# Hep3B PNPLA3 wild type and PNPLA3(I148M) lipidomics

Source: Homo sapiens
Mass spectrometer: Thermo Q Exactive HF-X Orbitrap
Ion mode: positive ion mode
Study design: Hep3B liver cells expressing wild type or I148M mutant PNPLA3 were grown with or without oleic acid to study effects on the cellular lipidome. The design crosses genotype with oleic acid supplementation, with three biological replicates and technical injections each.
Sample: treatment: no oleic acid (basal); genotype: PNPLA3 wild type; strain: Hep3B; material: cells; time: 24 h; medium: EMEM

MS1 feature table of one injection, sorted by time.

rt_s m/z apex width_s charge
52 226.9514 2.8e6 5 -
52 258.1100 5.7e5 8 -
52 294.9387 5.7e5 6 -
53 261.1308 5.1e6 8 1
53 414.3365 1.8e6 9 1
53 256.1754 1.0e6 13 1
53 305.1569 9.5e5 9 1
53 362.9261 5.4e5 7 -
53 277.1047 5.3e5 8 -
54 231.1202 1.3e6 8 -
54 245.1359 9.9e5 7 -
54 275.1463 8.4e5 8 -
55 213.1097 1.3e6 7 -
55 201.1097 7.2e5 8 -
56 239.1488 1.9e6 14 1
56 212.1492 7.6e5 13 -
56 243.1202 6.9e5 6 -
56 300.2016 5.9e5 16 -
56 287.1463 5.4e5 7 -
56 285.1308 5.2e5 7 -
57 257.1358 3.8e6 6 1
57 271.1515 2.1e6 7 1
57 233.0784 2.0e6 6 1
57 259.1515 9.3e5 7 -
57 284.1181 8.8e5 8 1
57 301.1620 7.0e5 6 -
57 257.0995 6.1e5 7 -
57 209.2012 6.0e5 7 -
57 329.1933 5.5e5 7 -
58 398.3416 6.2e6 8 1
58 299.1100 5.7e6 6 1
58 331.2088 4.6e6 7 1
58 225.1386 2.4e6 9 1
58 229.1410 2.3e6 7 1
58 315.1777 1.6e6 6 1
58 240.1805 6.3e5 10 -
58 269.1358 6.2e5 7 -
58 267.1567 5.7e5 8 -
58 431.0946 5.4e5 5 -
58 287.2327 5.2e5 8 -
58 251.1852 4.3e6 9 1
58 309.2269 1.5e6 8 1
58 207.1591 1.3e6 9 1
58 326.2536 8.6e5 7 -
58 294.1546 6.9e5 9 -
58 389.2506 6.6e5 7 -
58 268.2118 5.9e5 9 -
58 254.1362 5.8e5 7 -
58 378.3338 5.6e5 7 1
58 384.2954 5.4e5 8 -
58 310.2222 5.3e5 8 -
59 322.1859 1.3e6 7 1
59 277.1281 9.7e5 9 1
59 224.1856 8.7e5 9 -
59 228.1383 5.9e5 7 -
59 296.2431 5.7e5 9 -
60 261.1097 5.4e6 8 1
61 259.1230 8.9e5 8 1
61 250.1777 7.3e5 8 -
61 232.1907 6.7e5 7 -
61 239.1277 6.6e5 6 -
61 273.0908 6.2e5 7 1
61 429.1906 5.8e5 8 1
63 228.1958 2.0e6 9 1
63 333.2056 6.9e5 14 1
64 317.1359 1.2e6 10 1
64 315.1951 6.5e5 11 -
64 359.9535 5.8e5 6 -
64 331.1904 5.7e5 16 -
65 357.9559 9.5e5 6 -
65 340.2116 9.1e5 9 1
65 343.2089 8.4e5 11 -
67 294.2274 1.5e6 9 -
67 321.2270 7.4e5 8 -
67 366.2847 5.9e5 8 1
68 338.2535 2.2e6 9 1
68 322.2586 1.1e6 8 -
68 301.2160 7.4e5 8 1
68 297.1847 5.3e5 8 -
69 299.1828 1.7e6 9 1
69 473.2643 9.8e5 10 1
69 277.2007 6.9e5 8 -
70 488.2641 6.6e6 9 1
70 474.2848 4.5e6 9 1
70 281.1382 3.2e6 9 1
70 488.2994 2.3e6 8 1
70 514.3162 1.9e6 9 1
70 544.3632 1.7e6 9 1
70 446.2534 1.4e6 9 1
70 225.1961 1.3e6 8 1
70 227.1066 1.3e6 8 1
70 315.1222 1.2e6 9 1
70 317.2109 5.7e5 14 -
70 360.1802 2.8e6 9 1
70 332.1490 2.4e6 9 1
70 249.2059 6.1e5 6 -
70 751.3089 5.5e5 8 1
71 274.2739 3.7e6 286 -
71 353.0783 8.5e5 9 1
72 331.2490 1.1e6 9 -
73 299.2003 6.9e5 10 -
74 288.2896 3.1e6 10 1
74 343.2953 2.2e6 7 1
74 240.2321 9.3e5 7 1
76 313.3211 5.3e6 10 1
76 272.2583 8.2e5 10 1
82 250.1590 2.5e6 6 1
83 230.2479 6.4e5 7 1
83 289.2373 5.9e5 8 1
84 306.2638 4.5e6 8 1
86 343.1539 2.1e6 9 1
86 301.2161 1.0e6 9 1
86 381.1097 9.5e5 9 1
86 387.1913 8.0e5 9 1
86 254.2478 6.3e5 7 1
87 388.2117 5.4e6 9 1
87 360.1804 3.2e6 10 -
87 433.1776 5.2e5 11 -
90 288.2532 3.0e6 11 1
90 361.1838 7.0e5 10 1
90 264.1747 3.8e6 7 1
91 542.3242 1.1e6 8 1
92 298.2740 1.5e6 7 1
92 280.2635 1.3e6 6 1
92 291.2317 6.0e5 11 1
93 312.2297 7.4e5 9 1
94 267.1719 4.4e6 10 1
95 298.3468 7.2e5 12 1
95 316.3210 7.2e5 11 -
95 557.2874 5.4e5 7 1
96 385.2735 1.1e6 7 1
96 421.2325 8.7e5 11 1
96 378.3213 6.3e5 10 -
97 371.3267 6.8e5 9 1
97 444.3083 5.9e5 12 1
97 443.2880 5.9e5 12 1
100 279.1590 6.3e6 10 1
100 301.1409 3.8e6 10 1
100 324.2168 2.2e6 10 -
100 342.1675 9.4e5 10 1
100 317.1149 9.0e5 10 -
100 579.2927 6.4e5 9 1
100 268.2634 6.3e5 10 1
100 286.2739 5.8e5 10 1
100 323.1965 5.5e5 10 1
101 299.2005 5.6e5 9 -
104 468.3086 5.6e6 9 1
104 317.2111 7.4e5 12 1
107 568.3399 9.8e5 12 1
107 732.5468 6.4e5 48 1
108 468.3894 1.0e6 48 1
108 548.3458 5.8e5 6 1
108 512.4158 1.5e6 45 1
108 526.2930 6.1e5 7 1
109 688.5204 8.5e5 41 1
112 494.3242 6.6e6 12 1
112 544.3399 2.3e6 14 1
113 332.3311 2.0e6 12 1
113 452.2771 5.4e5 8 1
114 502.2928 1.6e6 7 1
115 520.3399 1.4e6 18 1
125 482.3243 2.6e6 9 1
125 316.2846 1.1e6 12 1
125 570.3558 5.6e5 11 1
126 326.3781 1.4e6 13 1
126 790.5886 5.9e5 59 1
129 330.3366 1.1e6 11 1
132 702.5361 1.3e6 106 -
132 339.2894 1.1e6 9 1
135 302.3053 1.6e6 13 1
135 508.3400 1.0e6 11 1
139 546.3556 7.5e5 19 1
146 688.5204 1.3e6 20 1
147 438.3789 1.0e6 45 -
149 400.3419 2.9e6 8 1
149 482.4051 1.9e6 57 -
149 644.4942 1.7e6 15 1
149 350.3263 8.5e5 20 -
150 600.4680 2.1e6 17 1
150 716.5516 7.3e5 75 -
150 311.2556 6.0e5 19 -
152 556.4418 2.6e6 16 1
152 610.3715 9.8e5 7 1
152 394.3526 6.0e5 34 -
153 499.5875 1.2e6 7 -
153 493.1229 1.2e6 7 -
153 502.3473 6.6e5 8 1
153 991.6725 6.2e5 7 1
154 512.4157 3.3e6 15 1
154 534.2952 1.5e6 7 1
154 478.3292 7.7e5 10 1
154 286.3103 6.3e5 8 -
154 541.4502 6.3e5 50 -
156 476.2746 1.5e6 6 1
156 436.2818 5.6e5 7 -
157 468.3894 3.0e6 15 1
157 313.2735 1.5e6 7 1
157 760.5784 6.1e5 58 -
159 424.3630 1.9e6 15 1
160 681.3428 5.4e5 21 -
